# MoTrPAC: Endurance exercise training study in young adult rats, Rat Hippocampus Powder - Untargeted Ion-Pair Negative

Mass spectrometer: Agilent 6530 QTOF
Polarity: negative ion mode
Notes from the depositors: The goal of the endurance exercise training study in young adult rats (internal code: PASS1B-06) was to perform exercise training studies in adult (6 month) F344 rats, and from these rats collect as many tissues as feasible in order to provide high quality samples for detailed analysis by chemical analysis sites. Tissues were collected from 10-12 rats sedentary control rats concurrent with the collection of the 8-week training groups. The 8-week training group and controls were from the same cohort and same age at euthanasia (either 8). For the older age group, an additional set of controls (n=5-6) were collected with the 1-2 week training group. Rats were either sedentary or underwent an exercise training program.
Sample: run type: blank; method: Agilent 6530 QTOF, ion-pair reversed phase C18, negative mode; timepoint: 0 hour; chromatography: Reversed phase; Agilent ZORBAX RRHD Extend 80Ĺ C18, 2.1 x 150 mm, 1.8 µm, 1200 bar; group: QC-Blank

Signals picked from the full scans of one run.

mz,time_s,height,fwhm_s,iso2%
486.877,584,9.1e2,11,-
507.975,584,7.4e2,16,-
472.003,585,1.2e3,8,-
231.944,585,9.2e2,5,-
465.989,585,6.8e2,16,-
141.017,585,6.0e2,31,-
119.036,586,1.3e3,11,-
480.986,586,6.5e2,13,-
545.012,586,6.1e2,18,-
375.225,587,8.3e2,12,-
1062.017,589,1.5e3,6,-
805.986,589,9.5e2,10,-
780.388,589,7.0e2,5,-
1051.947,590,1.4e3,9,-
777.410,591,6.6e2,6,-
96.960,592,8.8e2,6,-
124.984,594,1.2e3,7,-
115.921,596,9.2e2,7,-
243.900,596,8.3e2,15,-
513.988,597,7.8e2,15,-
587.007,597,6.3e2,10,-
505.000,600,1.0e3,16,-
824.413,600,7.9e2,8,-
545.013,600,6.9e2,13,-
426.023,600,6.0e2,10,-
444.009,603,6.1e2,21,-
571.853,604,7.8e2,9,-
161.914,607,1.2e3,9,-
885.560,607,7.4e2,23,-
868.438,608,6.9e2,8,-
905.743,609,5.9e2,10,-
589.979,613,6.5e2,14,-
469.028,615,1.6e3,8,-
116.929,615,9.0e2,4,-
857.575,615,6.1e2,6,-
472.002,616,8.0e2,9,-
243.899,616,7.7e2,7,-
326.191,617,7.8e2,13,-
861.556,617,7.4e2,14,-
856.570,620,9.2e2,30,-
443.251,621,8.6e2,8,-
669.008,622,6.0e2,10,-
859.547,625,1.0e3,16,-
790.569,626,6.2e2,18,-
787.597,627,6.7e2,41,-
387.030,627,5.9e2,7,-
225.927,633,1.2e3,19,-
1160.679,633,8.0e2,16,-
860.603,634,6.3e2,10,-
826.015,634,5.9e2,7,-
316.922,635,1.6e3,16,-
735.792,635,9.3e2,16,-
1122.998,636,9.9e2,11,-
982.025,636,7.4e2,27,-
395.882,636,6.4e2,10,-
905.747,637,9.7e2,15,-
1075.701,638,1.1e3,12,-
820.770,638,9.5e2,19,-
711.769,638,6.9e2,10,-
818.730,639,8.0e2,8,-
1158.639,639,7.8e2,15,-
990.727,640,9.1e2,12,-
650.814,640,8.2e2,12,-
565.838,640,6.1e2,12,-
953.041,641,9.7e2,14,-
969.722,641,7.4e2,15,-
115.921,651,8.3e2,3,-
225.926,659,7.2e2,16,-
469.028,669,7.1e2,30,-
459.194,672,1.6e3,5,-
133.924,672,7.3e2,9,-
223.020,673,6.9e2,6,-
377.190,675,1.2e3,15,-
162.982,675,7.9e2,10,-
175.981,675,6.2e2,9,-
99.926,676,1.0e3,7,-
128.949,676,9.5e2,13,-
116.929,677,1.4e3,9,-
209.005,678,9.4e2,9,-
953.040,681,1.1e3,22,-
328.200,681,8.5e2,7,-
1038.018,682,1.4e3,10,-
990.723,682,7.6e2,12,-
1160.676,682,7.5e2,10,-
1122.997,683,1.7e3,9,-
868.064,683,1.1e3,10,-
1075.701,683,8.2e2,10,-
225.927,684,6.3e2,14,-
766.108,685,1.1e3,8,-
969.720,685,6.4e2,15,-
1054.703,686,6.5e2,9,-
241.010,690,6.6e2,15,-
797.103,691,1.1e3,6,-
712.124,691,9.7e2,10,-
352.247,691,6.7e2,9,-
395.150,692,1.3e3,6,-
882.079,692,1.1e3,11,-
967.058,692,1.0e3,11,-
1137.011,692,8.4e2,10,-
62.039,692,5.9e2,23,-
1052.033,693,1.1e3,9,-
339.302,693,1.1e3,7,-
119.036,693,7.9e2,7,-
367.269,694,1.2e3,7,-
369.239,694,7.3e2,9,-
387.026,694,6.8e2,14,-
491.199,695,6.3e2,11,-
627.147,697,7.7e2,10,-
84.992,697,7.2e2,7,-
259.002,701,1.2e3,7,-
133.924,703,8.2e2,14,-
358.315,708,7.9e2,6,-
119.036,708,6.6e2,8,-
259.001,709,1.4e3,13,-
485.335,710,1.2e3,9,-
357.312,712,1.6e3,9,-
513.990,712,9.0e2,6,-
809.600,712,6.5e2,37,-
469.026,715,9.6e2,10,-
307.984,716,7.0e2,10,-
826.019,716,6.9e2,15,-
180.990,717,1.3e3,10,-
509.191,717,1.2e3,9,-
551.032,717,8.3e2,21,-
340.306,718,9.1e2,16,-
808.599,719,1.2e3,27,-
192.989,719,9.1e2,10,-
305.024,719,9.1e2,8,-
63.993,719,9.0e2,10,-
943.998,720,1.5e3,10,-
276.992,720,1.1e3,11,-
910.992,720,6.2e2,23,-
810.599,720,5.9e2,19,-
343.260,721,1.2e3,11,-
954.985,721,8.0e2,9,-
212.995,721,6.0e2,19,-
955.973,722,8.6e2,21,-
1139.675,723,6.0e2,19,-
470.260,724,7.1e2,25,-
868.065,725,1.1e3,11,-
377.188,725,7.0e2,15,-
513.995,725,6.1e2,12,-
420.311,727,8.0e2,7,-
357.312,728,1.2e3,11,-
1038.017,728,1.1e3,39,-
308.998,728,8.9e2,25,-
441.034,728,6.2e2,11,-
433.275,729,8.0e2,9,-
899.103,731,7.5e2,4,-
984.076,731,7.0e2,10,-
595.996,732,7.9e2,6,-
511.023,732,7.7e2,11,-
472.004,733,1.7e3,8,-
554.008,733,1.7e3,9,-
551.032,733,1.5e3,8,-
556.978,733,1.1e3,13,-
389.240,733,1.0e3,15,-
593.028,733,9.1e2,10,-
141.017,733,7.8e2,20,-
675.025,733,7.4e2,13,-
390.000,733,6.5e2,9,-
638.979,734,9.8e2,4,-
711.996,734,9.4e2,18,-
636.009,734,7.2e2,8,-
598.969,734,7.1e2,6,-
63.993,734,6.9e2,12,-
669.007,735,1.2e3,14,-
218.986,735,7.0e2,7,-
632.972,736,9.0e2,6,-
483.959,736,8.1e2,22,-
559.957,736,7.6e2,13,-
787.982,736,7.0e2,13,-
547.990,737,1.7e3,13,-
119.035,737,1.3e3,7,-
671.979,737,1.2e3,24,-
709.018,737,1.0e3,16,-
541.975,737,9.5e2,10,-
383.984,737,8.9e2,11,-
510.950,737,8.0e2,20,-
626.947,737,7.5e2,9,-
753.983,737,7.3e2,20,-
720.987,737,7.2e2,11,-
826.995,737,6.2e2,14,-
386.229,737,6.1e2,9,-
674.958,737,6.1e2,6,-
621.005,738,1.7e3,9,-
583.962,738,1.4e3,12,-
744.995,738,1.3e3,19,-
703.005,738,1.3e3,9,-
480.985,738,1.3e3,21,-
427.353,738,1.2e3,13,-
468.960,738,1.1e3,9,-
785.004,738,1.1e3,8,-
747.966,738,1.0e3,10,-
704.979,738,1.0e3,6,-
456.996,738,1.0e3,12,-
586.937,738,8.4e2,10,-
756.960,738,8.1e2,7,-
501.962,738,8.0e2,9,-
301.981,738,7.3e2,11,-
708.958,738,7.2e2,5,-
607.995,738,6.0e2,5,-
629.993,739,1.7e3,11,-
243.900,739,1.5e3,7,-
623.977,739,1.4e3,8,-
665.966,739,1.1e3,14,-
262.979,739,1.1e3,6,-
374.994,739,1.0e3,9,-
705.984,739,9.2e2,8,-
305.022,739,8.9e2,10,-
541.195,739,7.3e2,9,-
641.948,739,6.6e2,7,-
291.009,739,6.0e2,11,-
580.989,740,1.7e3,9,-
507.976,740,1.6e3,17,-
662.991,740,1.4e3,10,-
299.007,740,1.3e3,5,-
622.982,740,1.1e3,6,-
143.991,740,1.1e3,29,-
550.966,740,1.0e3,11,-
713.970,740,8.9e2,23,-
380.282,740,8.8e2,7,-
565.960,740,7.7e2,14,-
687.027,740,7.5e2,8,-
680.964,740,6.7e2,9,-
727.646,740,6.0e2,27,-
587.005,741,1.6e3,24,-
498.983,741,1.3e3,11,-
531.008,741,7.7e2,13,-
245.895,741,7.3e2,5,-
835.984,741,6.7e2,16,-
635.940,741,6.6e2,7,-
717.939,741,6.6e2,11,-
672.985,741,6.0e2,12,-
408.056,742,1.2e3,8,-
310.904,742,1.1e3,15,-
556.973,742,9.3e2,14,-
751.010,742,8.3e2,14,-
340.996,742,7.9e2,10,-
343.261,742,7.7e2,16,-
474.978,742,7.6e2,54,-
395.881,743,1.1e3,17,-
464.014,743,8.5e2,13,-
565.839,743,6.7e2,34,-
422.998,744,1.5e3,18,-
832.944,744,6.3e2,12,-
644.093,744,6.0e2,9,-
982.020,746,1.2e3,13,-
592.954,746,1.0e3,21,-
924.125,746,7.5e2,11,-
562.921,746,6.6e2,12,-
918.109,747,7.5e2,9,-
1009.104,748,7.8e2,10,-
676.051,748,7.2e2,8,-
839.149,748,6.1e2,9,-
730.621,748,1.0e3,41,-
748.151,749,9.0e2,9,-
308.997,749,7.2e2,8,-
1088.064,749,6.8e2,9,-
559.948,749,6.0e2,19,-
513.991,750,1.0e3,24,-
605.041,750,7.4e2,8,-
656.836,751,1.3e3,5,-
230.986,751,8.8e2,9,-
905.746,752,1.1e3,29,-
589.985,752,9.3e2,14,-
716.946,752,8.4e2,20,-
990.724,753,1.3e3,29,-
554.005,753,1.0e3,11,-
650.815,753,9.9e2,15,-
294.982,753,8.6e2,10,-
559.186,753,7.8e2,9,-
687.034,754,8.1e2,7,-
613.021,754,7.8e2,11,-
537.033,754,7.0e2,8,-
715.039,754,6.8e2,20,-
514.004,754,6.7e2,10,-
820.771,755,1.3e3,14,-
735.793,755,1.0e3,46,-
556.983,757,1.0e3,15,-
547.986,757,9.1e2,13,-
707.034,757,6.8e2,13,-
516.966,757,6.3e2,24,-
947.022,757,6.2e2,17,-
717.052,757,6.0e2,8,-
623.030,758,9.5e2,9,-
1160.680,759,1.1e3,37,-
741.036,760,8.2e2,12,-
743.039,760,6.5e2,13,-
423.000,760,6.3e2,10,-
484.375,761,9.4e2,9,-
339.301,761,7.8e2,18,-
577.034,761,7.3e2,12,-
705.025,761,6.5e2,8,-
643.018,761,6.3e2,7,-
430.327,761,6.0e2,7,-
511.017,762,1.1e3,44,-
131.944,762,6.7e2,18,-
625.029,763,9.5e2,10,-
615.035,763,9.0e2,13,-
659.035,763,7.9e2,5,-
685.042,763,6.2e2,9,-
470.261,763,6.0e2,11,-
1075.701,764,1.1e3,30,-
657.042,764,8.8e2,8,-
541.029,764,8.6e2,11,-
651.027,764,6.7e2,9,-
381.009,766,7.9e2,11,-
423.006,766,7.5e2,19,-
507.035,766,6.1e2,11,-
719.029,767,1.0e3,11,-
723.027,767,9.8e2,7,-
581.016,767,7.9e2,9,-
799.036,767,7.9e2,6,-
653.030,767,7.4e2,21,-
547.993,767,6.3e2,6,-
546.032,767,5.9e2,8,-
474.234,768,1.1e3,7,-
711.049,768,1.1e3,7,-
669.022,768,1.1e3,14,-
581.030,768,8.4e2,11,-
769.025,768,7.2e2,8,-
676.024,768,6.2e2,11,-
767.054,768,6.2e2,6,-
431.288,769,1.2e3,8,-
395.149,769,8.8e2,11,-
390.000,769,7.7e2,19,-
845.047,769,7.4e2,13,-
601.051,769,6.2e2,9,-
851.026,769,6.2e2,9,-
587.017,770,1.4e3,11,-
701.038,770,1.2e3,17,-
119.035,770,8.8e2,9,-
507.374,770,8.0e2,12,-
603.037,771,7.3e2,7,-
577.040,771,7.2e2,6,-
753.033,772,9.7e2,14,-
739.034,772,9.3e2,8,-
873.047,772,9.1e2,12,-
591.029,772,8.9e2,7,-
749.050,772,8.8e2,16,-
843.043,772,8.4e2,15,-
471.262,772,7.6e2,12,-
425.338,773,1.4e3,8,-
591.037,773,1.1e3,26,-
607.038,773,1.1e3,13,-
619.032,773,1.0e3,6,-
141.017,773,7.5e2,17,-
654.043,773,7.5e2,5,-
921.053,773,7.2e2,8,-
594.031,773,7.0e2,7,-
929.034,773,6.4e2,8,-
400.244,773,6.2e2,8,-
473.007,773,6.1e2,20,-
701.062,774,1.0e3,9,-
671.029,775,1.1e3,10,-
667.040,775,1.1e3,15,-
769.051,775,9.6e2,7,-
537.020,775,6.2e2,16,-
681.086,775,6.1e2,6,-
727.040,776,1.5e3,6,-
745.044,776,1.1e3,11,-
731.045,776,1.1e3,10,-
635.045,776,1.0e3,21,-
569.030,776,9.0e2,20,-
615.027,776,8.9e2,12,-
869.063,776,8.7e2,14,-
547.993,776,7.1e2,6,-
519.026,776,7.1e2,8,-
905.050,776,7.0e2,11,-
909.061,776,6.5e2,9,-
633.034,777,1.6e3,9,-
636.011,777,1.1e3,20,-
511.024,777,1.1e3,8,-
569.038,777,7.7e2,10,-
604.031,777,7.0e2,14,-
715.052,778,1.6e3,5,-
783.050,778,1.3e3,9,-
705.045,778,1.3e3,14,-
777.062,778,1.2e3,8,-
893.049,778,9.2e2,7,-
847.047,778,9.2e2,9,-
571.038,778,8.6e2,5,-
1023.115,778,8.5e2,12,-
352.245,778,7.4e2,13,-
630.010,778,6.8e2,6,-
1193.074,778,6.6e2,10,-
647.039,779,1.2e3,8,-
761.035,779,1.2e3,16,-
795.044,779,1.2e3,9,-
789.052,779,1.1e3,9,-
428.277,779,1.1e3,9,-
826.021,779,8.6e2,9,-
875.036,779,8.5e2,7,-
514.003,779,7.6e2,14,-
579.030,780,1.7e3,5,-
679.023,780,1.3e3,8,-
463.012,780,9.7e2,21,-
513.994,780,9.7e2,14,-
938.140,780,9.6e2,7,-
